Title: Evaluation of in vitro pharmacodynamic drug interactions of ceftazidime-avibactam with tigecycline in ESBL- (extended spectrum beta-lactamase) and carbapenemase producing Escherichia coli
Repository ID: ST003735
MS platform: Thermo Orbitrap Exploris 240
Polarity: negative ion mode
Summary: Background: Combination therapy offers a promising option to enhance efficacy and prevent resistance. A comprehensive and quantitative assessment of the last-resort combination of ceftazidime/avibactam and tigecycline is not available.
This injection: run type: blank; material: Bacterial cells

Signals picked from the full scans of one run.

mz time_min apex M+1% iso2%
89.0245 16.18 3.4e5 - -
61.0182 16.21 1.9e6 - -
106.0412 16.21 1.2e5 - -
311.4563 16.21 5.0e4 - -
60.0201 16.22 4.4e4 - -
136.8634 16.22 3.4e4 - -
166.0229 16.22 3.3e4 - -
89.0245 16.23 3.6e5 - -
300.4715 16.23 5.4e4 - -
601.9499 16.24 3.2e4 - -
184.9859 16.25 3.5e4 - -
133.0144 16.27 5.1e5 5 -
134.8948 16.29 2.4e5 - -
61.0182 16.30 1.8e6 - -
73.0296 16.31 4.2e5 - -
250.9818 16.31 3.1e5 - -
180.8402 16.31 2.7e4 - -
65.0146 16.32 1.8e5 - -
328.9592 16.32 8.7e4 - -
134.8949 16.33 2.2e5 - -
115.0038 16.33 3.2e4 - -
147.0301 16.33 2.9e4 - -
96.9698 16.34 1.3e5 - -
208.9348 16.35 7.9e5 - -
134.8948 16.35 2.2e5 - -
252.9788 16.35 1.3e5 - -
320.0478 16.35 3.8e4 - -
293.0288 16.37 4.3e4 - -
156.9911 16.38 3.0e5 - -
162.8937 16.38 3.1e4 - -
212.9287 16.39 2.6e4 - -
205.0356 16.40 8.1e4 - -
319.0080 16.40 4.7e4 - -
251.9813 16.40 3.7e4 - -
73.0296 16.42 4.3e5 - -
364.8899 16.42 7.9e4 - -
89.0245 16.43 3.7e5 - -
65.0146 16.43 2.0e5 - -
179.0384 16.43 1.6e5 - -
171.0680 16.43 3.0e4 - -
356.9779 16.43 2.8e4 - -
310.9023 16.45 5.9e4 - -
83.0252 16.47 4.9e5 - -
61.0182 16.48 1.9e6 - -
73.0296 16.49 4.4e5 - -
196.9048 16.50 4.4e4 - -
289.9087 16.50 3.0e4 - -
136.8633 16.51 3.6e4 - -
286.9121 16.53 3.9e5 - -
211.9315 16.53 3.5e4 - -
210.9318 16.54 3.1e5 - -
61.0182 16.56 1.9e6 - -
268.9016 16.56 5.2e4 - -
288.9091 16.57 1.8e5 - -
222.9682 16.57 4.5e4 - -
272.8834 16.58 5.9e5 - -
89.0245 16.58 3.4e5 - -
273.8833 16.58 1.2e5 - -
116.9287 16.59 6.7e5 - -
191.0200 16.59 1.4e5 - -
61.0206 16.61 5.9e4 - -
78.9591 16.61 2.8e4 - -
106.0412 16.62 1.8e5 5 -
274.8804 16.63 4.4e4 - -
136.8634 16.65 3.0e4 - -
156.9911 16.66 3.0e5 - -
314.9307 16.66 1.4e5 - -
116.9287 16.67 6.4e5 - -
146.9662 16.67 2.5e5 - -
179.0384 16.67 1.6e5 - -
233.9245 16.67 5.0e4 - -
60.0180 16.69 1.0e5 - -
355.9785 16.71 1.1e5 - -
61.9874 16.71 5.5e4 - -
61.0182 16.72 1.9e6 - -
73.0296 16.72 4.5e5 - -
313.9312 16.72 4.4e5 - -
61.9817 16.72 4.0e4 - -
167.9835 16.72 3.0e4 - -
392.9084 16.74 3.9e4 - -
61.0182 16.75 1.9e6 - -
89.0245 16.75 3.6e5 - -
61.0182 16.77 1.9e6 - -
83.0252 16.78 4.6e5 - -
315.9282 16.78 5.3e4 - -
141.0171 16.79 1.2e6 - -
73.0296 16.79 4.3e5 - -
350.8611 16.79 1.1e5 - -
136.8634 16.79 3.2e4 - -
99.0065 16.80 3.7e4 - -
234.9216 16.80 3.6e4 - -
351.8609 16.82 3.1e4 - -
89.0246 16.83 3.4e5 - -
61.0182 16.84 1.9e6 - -
492.6535 16.84 2.7e4 - -
141.0171 16.85 1.2e6 - -
116.9287 16.85 6.6e5 - -
287.9117 16.85 6.2e4 - -
83.0252 16.86 5.1e5 - -
91.0303 16.86 1.1e5 - -
237.9533 16.86 7.0e4 - -
136.8634 16.86 3.1e4 - -
234.9585 16.86 3.0e4 - -
155.0020 16.87 9.1e5 - -
156.9910 16.87 2.9e5 - -
179.0383 16.87 1.6e5 - -
194.9094 16.87 5.7e4 - -
61.0206 16.87 5.6e4 - -
75.0088 16.88 7.3e4 - -
284.9198 16.88 4.9e4 - -
141.0171 16.90 1.2e6 - -
73.0296 16.91 4.6e5 - -
270.8890 16.91 3.9e4 - -
171.0681 16.94 3.6e4 - -
391.9090 16.95 9.8e4 - -
428.8385 16.95 2.8e4 - -
89.0245 16.97 3.8e5 - -
122.0249 16.98 2.6e4 - -
295.9205 17.00 3.8e4 - -
116.9287 17.01 6.1e5 - -
256.9613 17.01 6.1e4 - -
136.8634 17.02 3.2e4 - -
141.0171 17.07 1.2e6 - -
155.0020 17.07 8.7e5 - -
179.0384 17.07 1.4e5 10 -
133.0144 17.08 3.6e5 - -
292.8917 17.08 4.7e4 - -
325.9676 17.08 4.0e4 - -
83.0252 17.09 4.4e5 - -
238.8919 17.09 3.8e4 - -
61.0182 17.10 1.9e6 - -
244.9613 17.10 3.9e4 - -
61.0182 17.14 1.9e6 - -
156.9911 17.16 3.0e5 - -
89.0245 17.20 3.5e5 - -
136.8634 17.21 3.7e4 - -
61.0181 17.22 1.9e6 - -
171.0680 17.22 3.8e4 - -
133.0144 17.23 3.2e5 - -
209.9344 17.23 8.7e4 - -
330.9563 17.23 4.0e4 - -
83.0251 17.24 4.2e5 - -
119.0171 17.26 2.1e5 - -
61.9819 17.26 3.2e4 - -
136.8633 17.26 3.1e4 - -
106.0412 17.29 1.8e5 - -
89.0245 17.31 3.7e5 - -
197.9941 17.31 3.1e4 - -
61.0206 17.32 5.3e4 - -
136.8633 17.32 2.8e4 - -
155.0019 17.36 8.4e5 - -
65.0146 17.36 2.5e5 - -
106.0412 17.36 1.8e5 - -
91.0303 17.36 9.8e4 - -
61.0202 17.36 5.4e4 - -
89.0245 17.37 3.4e5 - -
61.0182 17.40 1.9e6 - -
155.0019 17.40 8.9e5 - -
270.8985 17.40 2.7e4 - -
73.0296 17.42 4.5e5 - -
247.9901 17.42 5.8e4 - -
156.9911 17.42 2.8e5 - -
154.9476 17.44 2.1e5 - -
346.8792 17.44 3.0e4 - -
61.0182 17.45 1.9e6 - -
179.0383 17.45 1.4e5 - -
136.8633 17.45 3.1e4 - -
326.1109 17.48 3.3e4 - -
232.9249 17.49 3.0e5 - -
61.0203 17.49 5.5e4 - -
136.8633 17.49 3.0e4 - -
65.0146 17.52 1.9e5 - -
173.9578 17.52 9.5e4 - -
155.0019 17.53 8.2e5 - -
89.0245 17.53 3.7e5 - -
232.9792 17.53 5.8e4 - -
366.8869 17.53 3.4e4 - -
61.0182 17.54 1.9e6 - -
141.0171 17.54 1.2e6 - -
133.0144 17.55 2.6e5 - -
136.8633 17.55 2.9e4 - -
61.0181 17.56 1.9e6 - -
73.0296 17.56 4.1e5 - -
83.0251 17.57 4.9e5 - -
145.0522 17.57 2.9e4 - -
122.0361 17.57 2.7e4 - -
106.0412 17.58 1.8e5 - -
283.0286 17.59 6.1e4 - -
61.9951 17.61 4.1e4 - -
83.0251 17.62 5.0e5 - -
116.9287 17.66 4.1e5 - -
202.0265 17.66 1.2e5 - -
73.0296 17.67 4.3e5 - -
156.9911 17.67 2.9e5 - -
227.0051 17.67 6.5e4 - -
141.0171 17.69 1.2e6 - -
155.0019 17.69 9.0e5 - -
203.0233 17.69 1.3e5 - -
220.9712 17.69 1.0e5 - -
174.9550 17.69 6.1e4 - -
61.0205 17.69 5.4e4 - -
187.0101 17.69 4.9e4 - -
60.0201 17.69 3.9e4 - -
365.0322 17.69 3.0e4 - -
202.0292 17.70 7.5e4 - -
83.0252 17.72 5.5e5 - -
68.0143 17.72 1.4e5 - -
61.0182 17.73 1.9e6 - -
89.0245 17.73 3.8e5 - -
123.9022 17.73 1.3e5 - -
236.9924 17.74 2.7e4 - -
201.0257 17.75 9.6e5 - -
156.9911 17.75 2.8e5 - -
89.0245 17.81 3.6e5 - -
93.0095 17.84 4.7e4 - -
136.8633 17.84 3.2e4 - -
101.0245 17.85 5.6e4 - -
166.9840 17.86 2.5e5 - -
61.9950 17.86 4.0e4 - -
61.0205 17.87 5.8e4 - -
156.9910 17.89 2.7e5 - -
61.0182 17.93 1.9e6 - -
83.0251 17.93 5.2e5 - -
167.8778 17.93 4.5e4 - -
124.0406 17.93 3.2e4 - -
156.9910 17.97 2.5e5 - -
65.0146 17.98 3.0e5 - -
60.0184 18.00 9.0e4 - -
60.0201 18.00 4.3e4 - -
145.0522 18.00 3.0e4 - -
146.9661 18.01 3.5e5 - -
90.0098 18.02 3.0e4 - -
89.0245 18.03 3.0e5 - -
194.9092 18.03 3.3e4 22 -
65.0146 18.04 2.9e5 - -
141.0171 18.06 9.4e5 - -
136.8634 18.09 4.4e4 - -
141.0171 18.11 9.8e5 - -
169.8774 18.11 4.5e4 - -
145.0521 18.11 3.6e4 - -
167.8369 18.12 1.6e5 - -
171.8321 18.12 5.8e4 - -
155.0019 18.13 8.9e5 - -
235.9538 18.14 2.4e5 - -
61.0199 18.17 5.2e4 - -
179.0383 18.18 1.7e5 - -
171.8319 18.18 7.5e4 - -
155.0019 18.19 9.1e5 - -
132.8680 18.19 1.7e5 - -
145.0520 18.19 3.3e4 - -
106.0412 18.21 5.6e5 - -
65.0146 18.21 3.4e5 - -
132.0569 18.21 5.2e4 - -
145.0522 18.21 4.8e4 - -
134.0362 18.21 3.1e4 - -
148.0518 18.21 2.9e4 - -
186.0787 18.21 2.6e4 - -
107.0364 18.22 5.0e4 - -
106.0412 18.24 5.5e5 - -
65.0146 18.24 3.2e5 - -
136.8634 18.24 4.4e4 - -
116.9287 18.25 5.3e5 - -
60.0201 18.27 4.5e4 - -
163.0627 18.27 4.0e4 - -
179.0383 18.29 1.6e5 - -
61.0206 18.29 6.5e4 - -
61.9950 18.29 4.5e4 - -
194.8558 18.29 4.1e4 - -
119.0172 18.30 2.1e5 - -
167.8369 18.32 2.7e5 - -
141.0171 18.33 7.2e5 - -
61.9896 18.33 4.4e4 - -
136.8634 18.33 3.7e4 - -
155.0019 18.34 8.6e5 - -
173.8293 18.35 4.2e4 - -
194.9002 18.35 2.8e4 - -
116.9287 18.37 6.0e5 - -
85.0296 18.38 7.7e4 - -
145.0521 18.39 3.5e4 - -
155.0019 18.40 9.0e5 - -
165.8375 18.40 3.5e4 - -
141.0171 18.41 6.8e5 - -
171.8320 18.41 1.0e5 - -
119.0171 18.44 2.4e5 - -
65.0146 18.45 3.7e5 - -
141.0170 18.46 6.2e5 - -
61.9892 18.47 9.5e4 - -
198.0786 18.47 3.6e4 - -
61.9952 18.47 3.5e4 - -
175.0627 18.47 3.1e4 - -
162.0674 18.47 3.0e4 - -
177.0783 18.47 2.8e4 - -
73.0296 18.48 5.9e5 - -
116.9286 18.48 5.8e5 - -
163.8405 18.48 3.2e4 - -
167.8369 18.49 2.9e5 - -
171.8320 18.49 1.1e5 - -
65.0146 18.51 2.8e5 - -
387.2758 18.51 2.7e4 - -
133.0144 18.52 3.7e4 - -
106.0412 18.53 8.2e5 - -
141.0171 18.53 6.1e5 - -
132.0569 18.53 5.4e4 - -
148.0518 18.53 3.1e4 - -
155.0019 18.54 9.2e5 - -
136.8632 18.54 4.1e4 - -
133.0521 18.54 3.7e4 - -
121.0521 18.54 3.5e4 - -
179.0383 18.55 1.8e5 - -
194.9091 18.57 9.9e4 - -
196.9102 18.57 6.5e4 - -
61.0194 18.57 5.1e4 - -
194.9126 18.57 3.4e4 - -
73.0295 18.58 6.3e5 - -
65.0146 18.59 4.3e5 - -
107.0446 18.59 5.4e4 - -
121.0521 18.59 3.4e4 - -
198.0787 18.60 3.2e4 - -
83.0251 18.62 5.7e5 - -
171.0679 18.62 8.9e4 - -
159.0679 18.62 5.4e4 - -
163.0628 18.62 5.2e4 - -
213.0896 18.62 3.0e4 - -
194.9004 18.65 4.2e4 - -
155.0019 18.67 8.4e5 - -
179.0383 18.67 1.9e5 - -
136.8633 18.69 2.9e4 - -
106.0412 18.71 1.3e6 5 -
61.9896 18.71 4.0e4 - -
131.0363 18.71 3.8e4 - -
198.0787 18.71 3.6e4 - -
134.0726 18.71 2.6e4 - -
65.0146 18.72 4.4e5 - -
155.0019 18.75 8.8e5 - -
167.8369 18.75 2.8e5 - -
171.8320 18.75 1.1e5 - -
136.8633 18.75 2.8e4 - -
210.0786 18.75 2.7e4 - -
73.0295 18.77 6.4e5 - -
116.9287 18.77 6.4e5 - -
146.9661 18.78 3.1e5 - -
136.8634 18.79 3.4e4 - -
141.0171 18.82 5.1e5 - -
167.8369 18.82 2.4e5 - -
194.9003 18.82 3.7e4 - -
83.0252 18.83 1.2e6 - -
65.0146 18.83 9.9e5 - -
109.0408 18.83 6.4e5 - -
91.0303 18.83 4.9e5 - -
107.0364 18.83 4.7e5 - -
145.0522 18.83 3.5e5 - -
132.0569 18.83 3.2e5 - -
124.0518 18.83 2.9e5 - -
107.0445 18.83 2.6e5 - -
92.0255 18.83 2.4e5 - -
163.0628 18.83 2.2e5 - -
130.0413 18.83 2.2e5 - -
171.0679 18.83 2.0e5 11 -
120.0569 18.83 2.0e5 - -
118.0412 18.83 2.0e5 - -
157.0522 18.83 1.9e5 - -
159.0679 18.83 1.7e5 - -
148.0518 18.83 1.6e5 - -
133.0522 18.83 1.5e5 - -
82.0299 18.83 1.5e5 - -
136.0518 18.83 1.4e5 - -
105.0460 18.83 1.4e5 - -
131.0365 18.83 1.4e5 - -
186.0788 18.83 1.4e5 - -
65.9986 18.83 1.3e5 - -
97.0408 18.83 1.3e5 - -
123.0565 18.83 1.3e5 - -
134.0362 18.83 1.2e5 - -
121.0521 18.83 1.2e5 - -
147.0678 18.83 1.1e5 - -
122.0362 18.83 1.1e5 - -
110.0361 18.83 1.1e5 - -
150.0675 18.83 1.0e5 - -
107.0252 18.83 1.0e5 - -
138.0675 18.83 9.9e4 - -
66.0098 18.83 9.9e4 - -
144.0569 18.83 9.8e4 - -
175.0628 18.83 9.2e4 - -
67.0302 18.83 8.6e4 - -
95.0252 18.83 8.3e4 - -
172.0631 18.83 8.2e4 - -
108.0205 18.83 8.1e4 - -
134.0725 18.83 7.8e4 - -
116.0256 18.83 7.7e4 - -
173.0835 18.83 7.4e4 - -
96.0568 18.83 7.4e4 - -
177.0784 18.83 7.1e4 - -
90.0099 18.83 7.0e4 - -
189.0784 18.83 7.0e4 - -
104.0256 18.83 6.8e4 - -
146.0726 18.83 6.7e4 - -
149.0471 18.83 5.9e4 - -
161.0835 18.83 5.9e4 - -
213.0896 18.83 5.6e4 - -
162.0675 18.83 5.3e4 - -
